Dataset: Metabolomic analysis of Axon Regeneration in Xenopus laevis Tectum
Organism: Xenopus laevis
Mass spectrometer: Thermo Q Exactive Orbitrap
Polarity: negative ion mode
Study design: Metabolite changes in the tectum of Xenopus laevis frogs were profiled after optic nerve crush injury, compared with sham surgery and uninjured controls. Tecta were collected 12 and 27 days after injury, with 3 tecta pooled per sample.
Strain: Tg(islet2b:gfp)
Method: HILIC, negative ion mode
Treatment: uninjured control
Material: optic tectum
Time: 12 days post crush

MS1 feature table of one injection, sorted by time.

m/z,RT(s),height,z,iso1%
150.889,797,2.6e4,-,-
218.817,797,2.4e4,-,-
438.244,797,2.1e4,-,-
418.081,797,2.1e4,-,-
298.943,797,2.1e4,-,-
344.979,797,1.9e4,-,-
300.097,797,1.5e4,-,-
152.886,797,1.1e4,-,-
172.083,799,4.5e4,-,-
172.064,799,1.3e4,-,-
179.892,799,1.2e4,-,-
178.977,800,1.1e5,-,-
119.034,802,4.1e4,-,-
221.800,802,1.1e4,-,-
162.982,803,1.1e5,1,10
179.841,803,2.3e4,-,-
135.894,803,1.4e4,-,-
173.085,804,2.0e5,1,10
162.838,804,1.9e5,-,-
134.864,804,1.8e5,-,-
136.891,804,1.7e5,-,-
221.852,804,1.5e5,-,-
255.822,804,1.3e5,-,-
205.839,804,1.3e5,-,-
123.901,804,1.2e5,-,-
250.112,804,1.2e5,1,11
207.837,804,1.2e5,-,-
158.990,804,1.1e5,-,-
153.868,804,1.1e5,-,-
222.080,804,1.1e5,1,14
257.820,804,1.0e5,-,-
148.007,804,9.5e4,-,-
236.096,804,9.5e4,1,11
136.862,804,7.7e4,-,-
116.928,804,7.0e4,-,-
166.915,804,6.8e4,-,-
135.970,804,6.7e4,-,-
115.920,804,6.7e4,-,-
155.865,804,6.0e4,-,-
223.849,804,5.0e4,-,-
